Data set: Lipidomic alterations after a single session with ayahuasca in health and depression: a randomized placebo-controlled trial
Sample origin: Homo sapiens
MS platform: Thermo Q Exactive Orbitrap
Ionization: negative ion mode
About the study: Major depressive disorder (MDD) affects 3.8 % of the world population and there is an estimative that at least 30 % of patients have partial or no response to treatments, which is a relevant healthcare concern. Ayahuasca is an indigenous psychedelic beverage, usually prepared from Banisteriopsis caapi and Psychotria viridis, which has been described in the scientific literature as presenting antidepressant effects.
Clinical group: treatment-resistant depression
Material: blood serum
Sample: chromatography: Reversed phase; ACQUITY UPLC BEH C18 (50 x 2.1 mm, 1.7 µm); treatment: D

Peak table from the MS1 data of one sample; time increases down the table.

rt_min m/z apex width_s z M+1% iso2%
0.18 223.7982 1.8e5 18 - - -
0.18 217.0348 1.3e5 16 - - -
0.18 549.0950 1.1e5 7 - - -
0.18 225.7959 1.0e5 9 - - -
0.19 311.2954 1.2e5 11 - - -
0.20 412.8404 1.4e5 10 - - -
0.21 125.8999 2.5e5 9 - - -
0.21 334.8634 1.1e5 9 - - -
0.21 353.8564 1.1e5 25 - - -
0.22 136.8915 3.5e5 11 - - -
0.22 131.0713 1.0e5 35 - - -
0.22 303.1448 9.4e4 14 - - -
0.23 232.9126 1.3e5 10 - - -
0.23 135.8947 1.2e5 11 - - -
0.23 351.8600 9.9e4 4 - - -
0.25 195.9058 5.9e5 17 - - -
0.25 192.9112 2.6e5 13 - - -
0.25 273.8832 2.3e5 17 - - -
0.25 286.8986 1.6e5 13 - - -
0.25 114.9359 1.3e5 10 - - -
0.25 248.0798 1.3e5 4 - - -
0.25 532.8881 9.9e4 16 - - -
0.25 410.8179 9.9e4 5 - - -
0.26 117.9287 1.4e5 13 - - -
0.27 349.8750 2.1e5 21 - - -
0.27 172.9653 1.3e5 15 - - -
0.27 407.9358 9.9e4 17 - - -
0.28 196.9026 2.9e5 19 - - -
0.28 521.8431 1.8e5 20 - - -
0.28 214.8326 1.0e5 10 - - -
0.29 502.8333 2.0e5 21 - - -
0.29 446.8607 2.0e5 12 - - -
0.29 467.3107 1.7e5 7 - - -
0.29 523.8404 1.2e5 19 - - -
0.29 388.8794 1.2e5 12 - - -
0.31 426.8526 4.1e5 19 - - -
0.31 125.9001 2.1e5 12 - - -
0.31 425.8557 2.0e5 19 - - -
0.31 197.0438 9.4e4 14 - - -
0.31 416.8674 9.2e4 8 - - -
0.32 347.8781 4.8e5 21 - - -
0.32 379.0546 1.1e5 17 - - -
0.33 443.8659 5.6e5 22 - - -
0.33 598.8207 2.0e5 17 - - -
0.34 522.8406 3.4e5 20 - - -
0.36 360.9483 1.4e5 27 - - -
0.36 145.0870 1.3e5 8 - - -
0.36 178.0953 9.7e4 16 - - -
0.36 127.0764 9.3e4 12 - - -
0.37 414.8708 5.2e5 20 1 26 -
0.37 572.8052 2.3e5 30 - - -
0.37 690.7105 1.1e5 16 - - -
0.37 314.8732 9.5e4 8 - - -
0.38 520.8436 5.5e5 22 - - -
0.38 406.9360 3.2e5 22 - - -
0.38 350.8604 2.9e5 17 1 28 -
0.38 414.8213 1.3e5 14 - - -
0.38 600.8183 1.1e5 23 - - -
0.38 428.8376 9.7e4 20 - - -
0.38 472.8419 9.7e4 12 - - -
0.39 490.8511 3.5e5 17 - - -
0.39 412.8243 3.2e5 28 - - -
0.39 358.9515 2.8e5 26 - - -
0.39 552.7663 2.1e5 19 - - -
0.39 125.8995 1.3e5 4 - - -
0.40 550.7688 4.3e5 24 - - -
0.40 172.9499 1.3e5 22 - - -
0.40 436.8582 1.3e5 25 - - -
0.40 214.9685 1.3e5 27 - - -
0.40 114.9361 1.1e5 8 - - -
0.40 484.9133 1.1e5 20 - - -
0.40 316.8859 1.1e5 15 - - -
0.40 470.8280 1.1e5 26 - - -
0.40 250.9352 9.4e4 16 - - -
0.41 330.9557 4.9e5 24 1 13 -
0.41 509.8121 3.6e5 23 - - -
0.41 237.9503 2.9e5 20 - - -
0.41 492.8485 1.6e5 24 - - -
0.41 568.8281 1.5e5 15 - - -
0.41 550.8596 1.3e5 17 - - -
0.41 350.8723 1.2e5 23 - - -
0.41 199.0527 1.1e5 22 - - -
0.41 427.8524 1.1e5 15 - - -
0.41 504.8304 1.1e5 18 - - -
0.41 298.9659 1.1e5 20 - - -
0.41 297.9169 1.1e5 16 - - -
0.41 689.7120 1.1e5 18 - - -
0.43 236.9530 4.2e5 20 1 26 -
0.43 352.8566 3.3e5 25 - - -
0.43 490.8014 1.8e5 24 - - -
0.43 766.6902 1.3e5 4 - - -
0.43 296.9197 1.1e5 19 - - -
0.44 394.8633 1.7e5 13 - - -
0.44 529.8519 1.1e5 12 - - -
0.45 610.7896 1.7e5 16 - - -
0.45 378.9405 1.4e5 17 - - -
0.45 370.9227 1.2e5 22 - - -
0.46 376.9439 2.4e5 17 - - -
0.46 470.8849 2.4e5 15 - - -
0.46 629.7458 2.3e5 15 - - -
0.47 393.9039 4.7e5 16 - - -
0.47 413.8236 1.2e5 29 - - -
0.49 408.9329 1.5e5 26 - - -
0.49 376.8914 1.3e5 26 - - -
0.49 172.9654 1.3e5 10 - - -
0.49 625.8393 1.2e5 12 - - -
0.49 549.8602 9.8e4 11 - - -
0.49 472.8820 9.1e4 18 - - -
0.50 510.8097 2.9e5 25 1 33 -
0.50 375.8939 2.2e5 25 - - -
0.50 630.7436 2.0e5 13 - - -
0.50 458.0099 1.7e5 12 - - -
0.50 382.0296 1.1e5 15 - - -
0.50 171.0199 9.8e4 15 - - -
0.51 628.7462 4.6e5 18 - - -
0.51 190.8945 2.3e5 15 - - -
0.51 688.7126 2.3e5 17 - - -
0.51 494.8279 1.6e5 29 - - -
0.51 450.8432 1.5e5 23 - - -
0.51 489.2476 1.1e5 14 - - -
0.51 402.9949 9.7e4 12 - - -
0.52 434.8610 5.7e5 29 - - -
0.52 137.0275 5.5e5 17 - - -
0.52 188.8974 3.3e5 10 - - -
0.52 547.8627 3.0e5 13 1 37 -
0.52 512.8380 1.8e5 31 - - -
0.52 218.9632 1.1e5 38 - - -
0.52 310.9564 1.0e5 15 - - -
0.54 432.8319 3.1e5 22 - - -
0.54 117.0557 9.1e4 5 - - -
0.55 451.8748 3.2e5 12 1 47 23
0.55 433.9551 2.6e5 12 - - -
0.55 471.8821 2.2e5 15 - - -
0.55 230.9346 1.9e5 14 - - -
0.55 519.2398 1.5e5 29 1 40 -
0.55 573.8048 1.0e5 26 - - -
0.56 125.9001 1.6e5 6 - - -
0.57 385.9704 2.1e5 17 - - -
0.57 172.9653 1.3e5 12 - - -
0.58 278.0005 4.2e5 19 - - -
0.58 546.2588 2.0e5 14 - - -
0.58 405.2857 1.1e5 23 - - -
0.60 307.9930 3.6e5 18 1 18 -
0.60 356.9765 1.5e5 15 - - -
0.60 357.9744 1.1e5 16 - - -
0.61 469.2838 4.5e5 12 - - -
0.61 130.9921 3.5e5 12 - - -
0.61 435.8609 1.9e5 28 - - -
0.61 316.9254 1.5e5 26 - - -
0.61 470.2792 1.2e5 10 - - -
0.61 452.0721 1.1e5 18 - - -
0.62 141.0108 1.6e5 7 - - -
0.62 172.9504 1.1e5 12 - - -
0.63 381.0321 2.2e5 13 - - -
0.63 136.9358 9.2e4 8 - - -
0.64 148.9701 1.4e5 6 - - -
0.64 125.8999 9.3e4 5 - - -
0.66 696.7714 5.7e5 5 2 78 -
0.66 209.9689 4.7e5 12 - - -
0.66 653.2659 1.7e5 5 2 58 -
0.66 224.0619 1.6e5 6 - - -
0.66 336.9094 1.3e5 10 - - -
0.66 146.9716 9.7e4 4 - - -
0.66 654.8082 9.7e4 14 - - -
0.67 141.0532 3.4e5 14 - - -
0.67 617.7369 3.4e5 6 2 98 -
0.67 414.8868 2.5e5 11 1 29 -
0.67 474.8537 2.3e5 10 1 20 -
0.67 205.9890 1.8e5 6 - - -
0.67 302.0101 1.6e5 4 - - -
0.67 332.8838 1.2e5 28 - - -
0.67 336.0398 1.2e5 4 - - -
0.67 194.9398 9.6e4 15 - - -
0.67 418.9129 9.4e4 3 - - -
0.68 523.7259 2.0e5 4 2 57 -
0.68 255.6307 1.2e5 3 - - -
0.68 595.7523 1.2e5 4 2 53 -
0.69 396.9306 2.6e5 9 - - -
0.69 314.8731 1.1e5 15 - - -
0.69 467.3128 1.1e5 17 - - -
0.69 276.9429 1.1e5 11 - - -
0.71 336.9639 2.0e5 9 - - -
0.71 125.0431 1.1e5 13 - - -
0.71 381.0088 1.0e5 4 - - -
0.71 141.0242 9.1e4 9 - - -
0.72 269.9010 2.9e5 3 - - -
0.72 330.8613 2.7e5 5 - - -
0.72 141.0613 1.1e5 10 - - -
0.72 125.9002 9.8e4 4 - - -
0.72 290.8835 9.5e4 22 - - -
0.73 195.9996 4.6e5 3 - - -
0.73 297.1708 3.1e5 4 - - -
0.73 170.8331 2.7e5 4 - - -
0.73 255.8223 1.4e5 5 - - -
0.73 113.0608 1.1e5 19 - - -
0.74 173.0090 5.6e5 4 - - -
0.74 196.8426 4.0e5 3 - - -
0.74 230.9965 3.5e5 4 - - -
0.74 230.0124 3.3e5 4 - - -
0.74 352.7732 2.9e5 5 - - -
0.74 659.3759 2.4e5 3 - - -
0.74 281.9733 2.4e5 7 - - -
0.74 254.9818 2.3e5 3 - - -
0.74 245.0486 2.2e5 5 - - -
0.74 410.7317 2.1e5 4 - - -
0.74 188.0063 2.1e5 4 - - -
0.74 245.0663 1.9e5 5 - - -
0.74 333.0284 1.8e5 3 - - -
0.74 229.0716 1.8e5 4 - - -
0.74 152.9864 1.7e5 3 - - -
0.74 357.0074 1.7e5 6 - - -
0.74 226.0179 1.6e5 4 - - -
0.74 219.0509 1.3e5 6 - - -
0.74 285.2072 1.3e5 11 - - -
0.74 162.8424 1.2e5 3 - - -
0.75 248.9996 5.9e5 3 - - -
0.75 168.0182 5.8e5 3 - - -
0.75 156.9156 5.4e5 3 - - -
0.75 129.0193 4.8e5 4 - - -
0.75 132.9543 4.5e5 5 - - -
0.75 437.1451 4.3e5 3 - - -
0.75 173.0818 4.2e5 4 - - -
0.75 171.8315 4.2e5 6 - - -
0.75 212.0022 4.1e5 4 - - -
0.75 215.0923 4.0e5 6 - - -
0.75 601.3226 3.6e5 3 - - -
0.75 165.0053 3.5e5 6 - - -
0.75 292.8179 3.5e5 5 - - -
0.75 181.0003 3.4e5 5 - - -
0.75 147.9685 3.3e5 3 - - -
0.75 132.9002 3.3e5 5 - - -
0.75 146.8667 3.2e5 3 - - -
0.75 216.9092 3.0e5 3 - - -
0.75 115.0036 2.8e5 5 - - -
0.75 174.0406 2.7e5 3 - - -
0.75 283.9095 2.6e5 3 - - -
0.75 140.9864 2.5e5 5 - - -
0.75 567.2083 2.5e5 3 - - -
0.75 257.1033 2.5e5 5 - - -
0.75 154.8807 2.5e5 4 - - -
0.75 159.0298 2.4e5 3 - - -
0.75 161.0455 2.3e5 6 - - -
0.75 188.0563 2.2e5 3 - - -
0.75 318.8317 2.2e5 4 - - -
0.75 197.0818 2.1e5 6 - - -
0.75 137.8918 2.0e5 5 - - -
0.75 194.9556 2.0e5 5 - - -
0.75 175.0612 2.0e5 5 - - -
0.75 323.0208 2.0e5 5 - - -
0.75 246.9471 1.7e5 4 - - -
0.75 301.0034 1.7e5 4 - - -
0.75 163.0247 1.6e5 3 - - -
0.75 247.0822 1.6e5 3 - - -
0.75 582.8241 1.6e5 3 - - -
0.75 124.0151 1.5e5 3 - - -
0.75 199.0110 1.5e5 3 - - -
0.75 312.9082 1.5e5 4 - - -
0.75 287.1500 1.5e5 11 - - -
0.75 261.0980 1.5e5 3 - - -
0.75 231.1236 1.3e5 3 - - -
0.75 376.7906 1.3e5 3 - - -
0.75 269.1394 1.2e5 5 - - -
0.75 173.8288 1.1e5 6 - - -
0.75 365.1367 1.0e5 3 - - -
0.76 192.9585 5.0e5 6 - - -
0.76 189.0405 4.8e5 5 - - -
0.76 236.8562 4.8e5 4 - - -
0.76 173.0454 4.4e5 4 - - -
0.76 425.0533 3.8e5 5 1 37 51
0.76 207.0119 3.7e5 5 - - -
0.76 294.8146 3.7e5 5 - - -
0.76 202.9969 3.7e5 6 - - -
0.76 217.1080 3.6e5 4 - - -
0.76 147.0299 3.6e5 5 - - -
0.76 273.0980 3.5e5 4 - - -
0.76 212.8773 3.4e5 3 - - -
0.76 201.0225 3.1e5 3 - - -
0.76 160.0615 2.9e5 3 - - -
0.76 227.0924 2.9e5 5 - - -
0.76 268.0683 2.8e5 4 - - -
0.76 160.8420 2.8e5 3 - - -
0.76 243.0872 2.8e5 6 - - -
0.76 243.1234 2.8e5 4 - - -
0.76 140.0066 2.7e5 5 - - -
0.76 251.9807 2.6e5 7 - - -
0.76 229.1081 2.5e5 6 - - -
0.76 198.9627 2.5e5 3 - - -
0.76 162.8391 2.5e5 3 - - -
0.76 217.0715 2.5e5 4 - - -
0.76 191.0561 2.3e5 5 - - -
0.76 212.9356 2.3e5 7 - - -
0.76 525.0707 2.2e5 5 - - -
0.76 168.9140 2.2e5 3 - - -
0.76 259.0279 2.2e5 4 - - -
0.76 144.0453 2.1e5 8 - - -
0.76 243.1600 2.1e5 7 - - -
0.76 287.1135 2.1e5 4 - - -
0.76 289.1295 2.0e5 5 - - -
0.76 208.8453 2.0e5 4 - - -
0.76 385.1503 2.0e5 3 - - -
0.76 229.1443 2.0e5 5 - - -
0.76 230.0172 1.8e5 2 - - -
0.76 273.1347 1.7e5 6 - - -
0.76 257.1395 1.7e5 5 - - -
0.76 329.1236 1.7e5 3 - - -
0.76 317.1241 1.7e5 6 - - -
0.76 214.8742 1.6e5 3 - - -
0.76 213.0769 1.6e5 6 - - -
0.76 183.0160 1.6e5 3 - - -
0.76 201.0405 1.6e5 3 - - -
0.76 208.9426 1.6e5 5 - - -
0.76 401.0872 1.5e5 3 - - -
0.76 470.6871 1.5e5 4 - - -
0.76 562.9968 1.4e5 4 - - -
0.76 208.8536 1.3e5 5 - - -
0.76 443.2427 1.2e5 5 - - -
0.76 329.1607 1.2e5 9 - - -
0.76 178.8976 1.2e5 3 - - -
0.76 212.8391 1.2e5 3 - - -
0.76 224.9798 1.2e5 3 - - -
0.76 345.1551 9.8e4 7 - - -
0.78 270.7981 5.8e5 5 - - -
0.78 266.8037 4.7e5 5 - - -
0.78 315.1450 4.0e5 4 - - -
0.78 210.9384 3.8e5 8 - - -
0.78 201.0767 3.6e5 5 - - -
0.78 231.0872 3.4e5 6 - - -
0.78 182.0319 3.4e5 4 - - -
0.78 215.1287 3.2e5 6 - - -
0.78 185.0819 3.1e5 11 - - -
0.78 131.0350 3.0e5 5 - - -
0.78 351.1212 2.8e5 3 - - -
0.78 210.8422 2.8e5 4 - - -
0.78 326.7594 2.8e5 4 - - -
0.78 176.9006 2.6e5 6 - - -
0.78 259.1186 2.5e5 6 - - -
0.78 239.0925 2.5e5 6 - - -
0.78 593.1295 2.3e5 4 - - -
0.78 175.0247 2.1e5 3 - - -
0.78 219.0872 2.0e5 5 - - -
0.78 205.0718 1.9e5 4 - - -
0.78 241.0719 1.6e5 6 - - -
0.78 259.0822 1.6e5 4 - - -
0.78 260.8730 1.5e5 4 - - -
0.78 272.7952 1.5e5 4 - - -
0.78 299.1137 1.1e5 3 - - -
0.78 283.9706 1.0e5 5 - - -
0.78 285.1342 1.0e5 6 - - -
0.78 209.0158 9.8e4 4 - - -
0.78 255.8812 9.6e4 3 - - -
0.79 256.9195 5.6e5 6 - - -
0.79 267.1238 4.1e5 4 - - -
0.79 171.0663 3.6e5 5 - - -
0.79 328.7563 2.9e5 3 - - -
0.79 181.0507 2.6e5 5 - - -
0.79 258.9162 2.2e5 5 - - -
0.79 230.9164 1.9e5 9 - - -
0.79 257.1757 1.7e5 8 - - -
0.79 261.1341 1.2e5 6 - - -
0.79 127.0764 1.2e5 21 - - -
0.80 270.8983 5.9e5 3 - - -
0.80 311.9015 3.9e5 11 - - -
0.80 336.8935 3.7e5 3 - - -
0.80 178.9631 3.1e5 6 - - -
0.80 424.8562 2.6e5 2 - - -
0.80 198.9754 2.0e5 2 - - -
0.80 290.8834 1.8e5 4 - - -
0.80 445.2078 1.3e5 4 - - -
0.80 149.0093 1.0e5 35 - - -
0.80 378.0583 1.0e5 15 - - -
0.81 200.9451 5.7e5 7 - - -
0.81 330.9555 3.9e5 4 - - -
0.81 137.0356 2.8e5 4 - - -
0.81 282.9480 2.2e5 12 - - -
0.81 142.9097 2.0e5 11 - - -
0.81 368.8975 1.7e5 3 - - -
0.81 519.2402 1.6e5 3 - - -
0.81 211.0975 1.6e5 7 - - -
0.81 185.0438 1.2e5 9 - - -
0.81 312.9195 1.2e5 4 - - -
0.81 406.9359 1.0e5 4 - - -
0.81 372.8860 1.0e5 5 - - -
0.81 294.8431 1.0e5 3 - - -
0.82 531.3289 4.9e5 4 1 29 -
0.82 141.0115 4.5e5 11 - - -
0.82 135.0451 2.2e5 17 - - -
0.82 103.0401 2.1e5 9 - - -
0.82 131.0712 1.8e5 8 - - -
0.82 140.9128 1.7e5 21 - - -
0.82 159.1025 1.5e5 12 - - -
0.82 186.1135 1.5e5 12 - - -
0.82 173.1181 1.5e5 13 - - -
0.82 175.0975 1.2e5 34 - - -
0.84 149.0607 2.4e5 5 - - -
0.84 498.9299 1.5e5 4 - - -
0.84 146.9711 1.4e5 5 - - -
0.84 241.1444 1.0e5 14 - - -
0.84 145.0869 1.0e5 33 - - -
0.84 172.1060 9.3e4 6 - - -
0.85 146.0458 5.0e5 6 - - -
